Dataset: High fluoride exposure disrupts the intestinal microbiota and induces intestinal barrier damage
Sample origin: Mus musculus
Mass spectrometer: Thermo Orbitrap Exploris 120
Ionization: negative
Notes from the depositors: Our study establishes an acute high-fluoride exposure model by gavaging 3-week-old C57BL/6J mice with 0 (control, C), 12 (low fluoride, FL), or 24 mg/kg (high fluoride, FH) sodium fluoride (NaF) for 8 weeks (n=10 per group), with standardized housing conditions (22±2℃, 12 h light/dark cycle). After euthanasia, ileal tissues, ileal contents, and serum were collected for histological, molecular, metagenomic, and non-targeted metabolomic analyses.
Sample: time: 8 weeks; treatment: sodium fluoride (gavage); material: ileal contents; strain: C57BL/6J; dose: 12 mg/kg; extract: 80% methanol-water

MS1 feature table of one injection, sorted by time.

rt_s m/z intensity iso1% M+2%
409 467.2821 8.5e5 40 -
409 462.3030 8.0e5 47 -
409 433.2350 5.8e5 - -
409 715.5109 5.5e5 - -
409 589.4694 5.3e5 - -
409 560.4338 5.2e5 - -
409 321.2190 5.1e5 - -
409 399.1334 4.6e5 - -
409 584.5222 4.5e5 - -
409 957.6653 4.3e5 - -
409 576.2023 3.8e5 - -
409 479.3377 3.7e5 - -
409 924.8576 3.6e5 - -
409 426.3000 3.0e6 35 -
409 411.3830 2.8e6 28 -
409 476.2772 2.4e6 27 -
409 339.1988 2.3e6 22 -
409 285.2428 2.2e6 27 -
409 473.2816 1.8e6 26 -
409 466.1651 1.7e6 31 -
409 128.9282 1.6e6 - -
409 437.3623 1.6e6 38 -
409 194.9053 1.6e6 - -
409 419.2556 1.5e6 - -
409 728.6385 1.5e6 50 -
409 133.9233 1.4e6 - -
409 474.3611 1.1e6 - -
409 559.4720 9.9e5 47 -
409 450.2998 9.6e5 - -
409 381.3362 9.4e5 - -
409 648.5192 9.3e5 - -
409 557.2970 9.2e5 49 -
409 187.9413 8.4e5 - -
409 479.2774 8.1e5 - -
409 214.8589 7.2e5 - -
409 311.2009 7.1e5 - -
409 887.6639 5.8e5 - -
409 94.7902 5.4e5 - -
409 477.3030 5.3e5 - -
409 806.5975 5.0e5 48 -
409 674.4982 4.9e5 - -
409 521.4925 4.5e5 - -
409 218.8518 4.5e5 - -
409 842.6754 4.5e5 - -
409 956.6632 4.2e5 - -
409 393.3195 4.0e5 - -
409 208.0723 3.7e5 - -
409 655.1963 3.6e5 - -
409 229.9366 3.5e5 - -
409 602.4447 3.0e6 42 -
409 555.2717 2.6e6 34 -
409 165.0189 2.0e6 - -
409 574.4509 1.7e6 35 -
409 217.8534 1.3e6 - -
409 230.0525 1.3e6 - -
409 616.4604 1.2e6 36 -
409 700.6071 1.1e6 66 -
409 479.3182 9.3e5 43 -
409 463.2879 8.7e5 - -
409 414.3006 8.7e5 - -
409 483.2757 8.1e5 45 -
409 325.2375 7.6e5 - -
409 481.2976 7.4e5 - -
409 297.1522 7.4e5 - -
409 602.4801 7.3e5 53 -
409 876.6759 6.0e5 72 -
409 557.4562 5.7e5 - -
409 479.0821 5.5e5 47 -
409 356.3241 5.5e5 - -
409 439.3775 5.2e5 - -
409 83.9310 4.6e5 - -
409 412.3497 4.6e5 - -
409 592.4641 4.5e5 - -
409 672.5759 4.4e5 - -
409 416.3153 4.4e5 - -
409 630.4766 4.4e5 - -
409 134.9215 3.5e5 - -
410 582.5088 2.5e6 39 -
410 586.5040 1.8e6 - -
410 588.4650 1.4e6 - -
410 187.0468 1.2e6 - -
410 427.3780 7.8e5 - -
410 714.5064 7.4e5 - -
410 497.2920 7.1e5 - -
410 739.6804 7.0e5 46 -
410 684.6128 5.5e5 - -
410 710.6288 4.7e5 - -
410 510.2639 4.0e5 - -
410 493.4616 3.8e5 - -
410 804.5919 9.5e5 44 -
410 232.9313 7.2e5 - -
410 642.5300 4.7e5 - -
410 466.3279 3.7e5 - -
410 113.9260 2.0e6 - -
410 618.2025 8.9e5 - -
410 886.6603 8.3e5 - -
410 608.5245 7.4e5 - -
410 628.5504 6.8e5 - -
410 453.2296 6.6e5 - -
410 130.9287 6.5e5 - -
410 395.3152 6.0e5 - -
410 654.5092 5.6e5 59 -
410 144.0411 5.5e5 - -
410 569.4774 5.0e5 - -
410 861.6849 3.9e5 - -
410 381.1932 1.7e6 - -
410 102.9376 1.3e6 - -
410 587.5072 6.4e5 - -
410 493.2978 5.9e5 - -
410 327.0223 3.7e5 - -
410 762.5333 3.5e5 - -
411 391.2609 2.0e6 19 33
411 764.5234 1.6e6 51 -
411 455.2095 1.5e6 32 -
411 84.9385 7.8e5 - -
411 297.2428 4.1e5 - -
411 405.3127 2.0e6 29 31
411 673.4524 5.3e5 - -
411 549.3419 4.4e5 - -
411 577.4784 4.2e5 - -
411 215.0322 4.0e5 - -
411 846.6650 3.7e5 - -
411 590.4912 1.3e6 35 25
411 878.6460 9.0e5 - -
411 724.4580 8.8e5 65 -
411 640.4689 8.4e5 61 37
411 488.2921 5.9e5 - -
411 716.5943 5.7e5 68 -
411 620.4799 4.5e5 - -
411 718.6070 4.5e5 - -
411 880.6488 3.6e5 - -
411 578.4728 3.6e5 50 -
412 572.4802 1.6e6 33 23
412 437.3237 5.6e5 - -
412 659.4370 3.7e5 - -
412 654.4390 9.9e5 - -
412 650.4984 9.2e5 36 -
412 365.2452 8.7e5 - -
412 132.8675 8.3e5 - -
412 476.3160 7.4e5 36 -
412 529.1190 1.6e6 42 17
412 427.1992 1.1e6 29 -
412 672.4498 9.1e5 - -
412 644.4803 5.6e5 41 -
412 576.2410 5.0e5 - -
412 511.3075 4.9e5 35 -
412 425.2350 4.5e5 - -
412 576.4748 1.2e6 - -
412 102.9376 1.2e6 - -
412 117.9188 1.1e6 - -
412 526.2251 5.8e5 - -
412 722.4284 5.4e5 - -
412 541.4462 5.0e5 - -
413 341.1414 8.5e5 21 -
413 658.4338 7.1e5 - -
413 655.4416 7.0e5 47 -
413 467.2653 4.1e5 - -
413 138.8898 3.6e5 - -
413 512.2131 2.5e6 36 11
413 448.2647 5.9e5 33 -
413 354.2996 5.8e5 - -
413 879.6500 4.9e5 - -
414 100.9297 8.6e5 - -
414 102.9376 7.6e5 - -
414 593.4047 4.5e5 43 -
414 492.1068 3.5e5 - -
414 144.9166 6.5e5 - -
414 676.4002 3.8e5 - -
414 195.8104 1.2e6 - -
414 199.8045 9.3e5 - -
414 396.2235 8.3e5 25 -
415 197.8075 1.6e6 - -
415 418.3316 7.8e5 36 -
415 961.6094 5.0e5 50 -
415 703.5718 1.4e6 53 20
415 94.8093 5.5e5 - -
415 373.1974 5.0e5 - -
415 686.4293 3.7e5 - -
416 433.1528 1.8e6 35 16
416 336.2276 4.4e5 - -
416 153.8682 3.8e5 - -
416 423.2588 3.8e5 - -
416 689.5561 8.4e5 60 -
416 960.6063 7.8e5 - -
416 429.1727 4.6e5 33 -
417 591.2653 4.0e5 - -
417 367.2634 3.7e5 - -
418 244.8481 6.2e5 - -
418 236.8165 3.9e5 - -
419 234.8193 1.0e6 - -
420 847.6684 3.8e5 - -
420 100.9290 9.3e5 - -
420 409.2041 6.8e5 28 -
420 639.4939 5.6e5 42 -
420 393.2939 3.7e5 - -
421 391.2972 1.2e6 - -
421 102.9375 6.8e5 - -
421 117.9284 2.9e6 - -
421 567.4619 2.0e6 36 11
421 423.3080 9.6e5 29 -
